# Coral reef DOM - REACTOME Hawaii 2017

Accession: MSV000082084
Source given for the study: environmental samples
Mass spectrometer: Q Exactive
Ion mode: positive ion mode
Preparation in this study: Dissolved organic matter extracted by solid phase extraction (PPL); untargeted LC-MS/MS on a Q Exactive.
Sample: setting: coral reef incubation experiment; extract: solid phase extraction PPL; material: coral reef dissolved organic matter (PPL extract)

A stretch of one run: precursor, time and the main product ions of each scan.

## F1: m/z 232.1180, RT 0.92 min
83.049 26;
84.044 44;
85.029 37;
87.044 19;
95.049 100;
97.065 19;
98.060 34;
110.060 12;
111.044 39;
114.055 11;
125.059 37;
126.055 53;
128.070 22;
137.060 24;
138.055 12;
140.070 47;
152.071 23;
154.086 33;
155.070 58;
158.081 31;
168.066 19;
172.097 24;
182.081 41;
196.097 20;
200.091 23;
208.956 12;
214.107 94;
232.114 74

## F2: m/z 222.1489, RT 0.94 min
87.044 1;
91.054 13;
98.060 3;
107.086 11;
116.071 15;
130.086 3;
136.112 1;
178.123 1;
204.101 1;
222.149 100

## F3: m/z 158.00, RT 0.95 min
78.997 10;
97.008 43;
106.992 50;
125.002 100;
130.008 1;
148.019 2;
158.003 2

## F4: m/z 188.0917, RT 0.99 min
82.065 7;
83.049 26;
84.045 97;
85.029 39;
86.060 18;
87.044 2;
96.044 8;
98.060 10;
99.044 3;
100.076 12;
102.055 2;
110.060 23;
111.044 59;
114.055 12;
116.070 2;
124.076 7;
126.055 60;
127.075 12;
128.071 100;
129.055 15;
140.070 3;
142.050 4;
142.086 4;
146.081 35;
152.070 9;
156.065 9;
170.081 31;
188.091 55

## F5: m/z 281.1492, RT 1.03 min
83.049 1;
100.076 1;
136.062 2;
136.076 1;
147.080 1;
154.087 1;
161.999 1;
166.085 1;
174.092 1;
179.081 1;
180.871 1;
190.086 1;
192.101 1;
217.097 1;
219.113 1;
235.108 1;
237.124 2;
245.092 1;
245.129 24;
263.102 5;
263.139 19;
264.088 1;
264.122 1;
281.150 100

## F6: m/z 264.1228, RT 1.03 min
83.049 1;
84.045 1;
97.028 1;
104.071 1;
110.060 1;
111.044 2;
115.075 1;
120.081 1;
127.039 1;
128.070 1;
140.071 1;
142.086 1;
156.103 1;
160.113 3;
172.098 1;
176.106 1;
190.086 1;
202.124 1;
204.102 1;
204.136 1;
214.108 2;
218.118 4;
220.132 1;
232.119 1;
246.112 14;
246.151 2;
247.143 1;
264.123 100

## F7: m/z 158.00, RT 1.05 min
78.997 11;
97.008 44;
106.992 52;
125.003 100;
130.008 1;
148.019 2;
158.003 2

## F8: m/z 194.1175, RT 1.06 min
91.054 22;
102.055 3;
107.049 3;
108.081 1;
121.065 1;
135.044 39;
141.970 2;
142.978 1;
148.076 1;
148.112 1;
149.060 2;
151.076 2;
153.016 5;
165.091 1;
170.973 3;
171.026 12;
173.006 3;
176.032 1;
176.107 5;
194.118 100

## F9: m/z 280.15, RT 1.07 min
107.086 50;
110.059 54;
115.032 71;
120.080 58;
122.071 93;
123.079 100;
124.076 66;
149.024 72;
150.126 50;
151.133 55;
174.128 60;
176.107 52;
192.102 71;
216.103 77;
220.059 50;
222.113 84;
234.113 89;
234.151 75;
238.118 47;
244.096 54;
262.105 78;
262.179 66;
263.106 66;
271.133 66

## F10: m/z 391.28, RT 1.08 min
76.002 1;
118.050 1;
149.023 100;
167.034 7;
224.066 2;
287.970 1;
373.102 3;
373.144 2

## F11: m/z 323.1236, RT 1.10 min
80.078 34;
84.044 52;
85.029 60;
95.049 53;
115.075 98;
221.094 43;
261.094 50;
280.161 55;
282.194 49;
306.104 100;
306.149 75;
307.128 87

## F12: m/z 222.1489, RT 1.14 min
87.044 2;
91.054 26;
98.060 1;
107.086 8;
116.071 13;
130.086 5;
136.112 2;
178.123 1;
204.102 1;
222.149 100

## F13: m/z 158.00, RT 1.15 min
78.997 10;
97.008 42;
106.992 50;
125.003 100;
148.018 1;
158.003 2

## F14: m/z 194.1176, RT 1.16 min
82.933 1;
91.054 32;
102.055 5;
107.049 2;
108.081 2;
135.044 33;
141.971 2;
148.112 1;
149.060 2;
151.075 5;
163.076 1;
165.091 3;
170.974 4;
176.070 1;
176.107 3;
194.118 100

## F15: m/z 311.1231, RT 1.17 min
81.070 7;
83.049 74;
85.065 4;
87.044 6;
99.044 5;
101.059 13;
117.054 4;
136.106 3;
141.065 4;
141.091 18;
159.101 5;
164.070 4;
182.081 4;
221.130 5;
232.098 5;
247.104 9;
248.091 4;
265.118 19;
275.102 16;
276.084 6;
293.113 47;
293.150 15;
311.124 100

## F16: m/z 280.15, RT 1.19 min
84.045 51;
120.081 60;
125.059 68;
177.884 69;
193.994 59;
222.113 89;
234.114 75;
234.150 73;
262.107 100;
262.180 96

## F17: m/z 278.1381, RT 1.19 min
111.044 2;
214.144 5;
218.118 2;
242.137 2;
259.078 1;
260.127 2;
260.150 1;
278.139 100

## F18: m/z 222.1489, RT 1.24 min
87.044 2;
91.054 29;
98.060 1;
107.086 7;
116.071 13;
130.086 5;
136.112 2;
178.123 1;
222.149 100

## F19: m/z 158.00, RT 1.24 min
78.997 11;
97.008 42;
106.992 51;
125.003 100;
130.008 1;
148.018 2;
158.003 2

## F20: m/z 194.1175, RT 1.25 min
91.054 35;
102.055 4;
107.049 3;
124.050 1;
131.049 1;
135.044 29;
141.970 2;
142.978 1;
147.956 1;
148.076 1;
148.112 2;
149.060 3;
149.957 1;
151.075 6;
163.076 1;
165.091 3;
170.973 2;
176.070 1;
176.108 2;
194.118 100

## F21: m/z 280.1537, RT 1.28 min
78.025 1;
88.075 1;
119.085 2;
144.016 1;
150.027 2;
179.980 1;
181.027 1;
202.123 1;
222.112 1;
234.076 2;
262.145 2;
280.155 100

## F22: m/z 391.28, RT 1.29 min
149.023 100;
167.034 10

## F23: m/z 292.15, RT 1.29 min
80.071 52;
83.101 55;
86.060 49;
116.071 63;
192.139 79;
232.823 61;
246.112 100

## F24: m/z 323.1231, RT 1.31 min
78.083 45;
87.044 51;
95.049 56;
121.065 57;
262.107 59;
278.104 100;
279.098 64;
306.102 76

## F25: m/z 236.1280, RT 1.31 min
83.902 1;
86.061 1;
91.054 12;
101.059 1;
131.085 1;
144.102 2;
176.107 4;
192.103 2;
200.107 1;
208.025 3;
212.964 1;
218.117 7;
236.128 100

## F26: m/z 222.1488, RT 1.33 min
87.044 2;
91.054 29;
107.085 7;
116.071 10;
119.049 1;
130.086 7;
136.112 1;
178.122 1;
222.149 100

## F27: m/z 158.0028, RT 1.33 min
78.997 10;
97.008 41;
98.060 1;
106.992 50;
125.003 100;
130.008 1;
148.019 2;
158.003 2

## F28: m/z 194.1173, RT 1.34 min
91.054 27;
102.055 4;
107.049 3;
121.065 1;
131.049 1;
133.926 1;
135.044 29;
141.970 2;
142.978 1;
148.076 1;
148.112 1;
149.060 3;
149.958 1;
151.075 10;
152.070 1;
162.091 1;
165.091 6;
170.973 4;
176.070 2;
176.107 2;
179.094 1;
194.118 100

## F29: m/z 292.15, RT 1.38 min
111.044 27;
126.835 23;
274.144 100;
275.142 35

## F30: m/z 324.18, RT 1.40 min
92.087 1;
98.060 2;
114.055 1;
115.076 1;
124.076 1;
143.151 1;
150.850 1;
154.005 1;
168.150 1;
200.974 1;
279.130 1;
306.096 1;
307.094 1;
307.129 2;
320.900 1;
324.180 100

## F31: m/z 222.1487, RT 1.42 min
87.044 2;
91.054 31;
107.085 8;
116.071 11;
130.086 6;
136.112 2;
178.123 1;
204.102 1;
222.149 100

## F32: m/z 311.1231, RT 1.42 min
83.049 88;
86.096 17;
87.044 18;
89.124 4;
101.060 8;
109.065 7;
127.075 5;
141.090 7;
159.080 5;
204.102 5;
247.105 7;
249.124 5;
265.117 16;
266.100 5;
275.098 5;
293.080 6;
293.113 42;
293.148 9;
311.124 100

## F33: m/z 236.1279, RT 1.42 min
91.054 13;
97.065 1;
101.059 1;
144.101 4;
147.933 1;
149.060 1;
150.956 1;
158.061 1;
176.107 6;
181.936 1;
190.124 1;
208.024 5;
218.118 8;
236.128 100

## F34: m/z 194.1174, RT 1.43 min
91.054 16;
102.055 2;
107.049 2;
121.065 1;
131.049 1;
133.926 1;
134.097 1;
135.044 24;
137.060 1;
141.971 1;
149.060 2;
149.958 1;
151.075 12;
162.092 1;
163.075 2;
165.091 8;
170.973 2;
176.107 2;
179.094 1;
194.118 100

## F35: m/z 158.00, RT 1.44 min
78.997 10;
97.008 42;
98.060 2;
106.992 51;
125.003 100;
130.008 1;
148.018 1;
158.003 2

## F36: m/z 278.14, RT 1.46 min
144.066 2;
168.101 1;
185.855 1;
214.143 1;
236.127 1;
250.108 1;
278.139 100

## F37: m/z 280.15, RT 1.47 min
77.001 51;
108.081 65;
138.055 52;
149.023 64;
160.022 64;
175.959 58;
216.139 86;
220.060 87;
235.106 80;
262.106 64;
262.147 100;
263.101 65;
275.772 58

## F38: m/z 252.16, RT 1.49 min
89.974 1;
91.054 1;
94.065 1;
136.062 1;
160.888 1;
164.106 1;
188.107 1;
193.097 1;
199.061 1;
206.082 1;
206.118 1;
234.076 2;
234.113 26;
234.149 2;
252.159 100

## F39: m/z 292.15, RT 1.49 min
192.138 100;
246.112 35;
264.150 23;
274.109 49;
274.145 92;
284.068 24

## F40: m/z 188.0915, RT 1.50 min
82.029 3;
83.049 5;
84.044 38;
86.060 19;
96.044 14;
97.028 3;
98.060 6;
99.044 2;
100.039 2;
100.076 2;
102.056 2;
106.086 4;
110.060 4;
111.044 13;
114.055 40;
126.055 31;
128.071 100;
129.054 9;
142.086 8;
146.081 77;
152.070 4;
156.066 40;
170.081 10;
188.094 17

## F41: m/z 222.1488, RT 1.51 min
87.044 2;
91.054 29;
98.060 1;
107.085 7;
116.071 11;
130.086 6;
136.112 2;
178.123 1;
204.101 1;
222.149 100

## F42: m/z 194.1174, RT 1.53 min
91.054 12;
102.055 2;
107.049 2;
133.926 1;
135.044 34;
137.060 1;
141.970 1;
149.059 1;
149.957 2;
151.075 9;
162.091 1;
163.075 1;
165.091 5;
167.968 1;
170.973 2;
176.107 2;
194.117 100

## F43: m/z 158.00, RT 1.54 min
78.997 10;
97.008 42;
98.060 2;
106.992 51;
125.002 100;
130.008 1;
148.018 2;
158.003 2

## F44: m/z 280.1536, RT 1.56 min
79.916 1;
86.890 1;
105.862 1;
106.066 1;
151.151 1;
216.139 1;
220.060 1;
220.133 1;
234.149 1;
262.107 3;
262.145 1;
262.181 1;
263.100 1;
280.154 100

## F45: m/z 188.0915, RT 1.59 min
82.029 2;
82.065 2;
83.049 5;
83.086 1;
84.044 35;
85.028 2;
86.060 17;
87.044 1;
88.076 5;
96.044 13;
97.028 2;
98.060 2;
100.075 1;
106.086 8;
110.060 2;
111.044 11;
114.055 35;
121.032 1;
126.055 26;
128.071 100;
129.055 6;
142.086 2;
146.081 73;
152.071 2;
156.066 37;
170.082 9;
170.117 1;
188.092 17

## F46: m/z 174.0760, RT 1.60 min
82.029 3;
84.045 1;
86.060 8;
88.076 6;
96.044 13;
98.060 3;
100.039 40;
114.055 15;
115.039 1;
118.050 4;
128.071 37;
132.066 100;
142.050 32;
155.900 1;
156.065 16;
174.076 14

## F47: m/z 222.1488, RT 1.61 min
87.044 3;
91.054 28;
107.085 8;
116.071 12;
130.086 6;
136.112 2;
178.123 1;
204.066 1;
204.101 1;
222.149 100

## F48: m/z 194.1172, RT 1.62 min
91.054 11;
102.055 1;
107.049 3;
133.926 1;
135.044 43;
149.060 2;
149.957 2;
167.968 1;
170.973 2;
176.070 1;
176.107 1;
194.118 100

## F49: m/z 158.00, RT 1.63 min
78.997 10;
97.008 42;
98.060 2;
106.992 48;
125.002 100;
148.019 1;
158.003 2

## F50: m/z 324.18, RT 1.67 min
90.050 1;
91.998 1;
94.030 1;
97.064 1;
204.100 1;
242.118 1;
278.143 1;
300.158 1;
302.849 1;
306.137 2;
306.173 1;
307.096 1;
307.129 4;
324.180 100

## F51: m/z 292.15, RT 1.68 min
76.958 40;
85.029 44;
90.994 39;
98.060 68;
115.040 47;
128.070 53;
147.066 40;
166.842 45;
202.159 41;
228.137 44;
230.154 46;
232.133 43;
247.108 47;
247.143 50;
274.106 100;
274.145 82
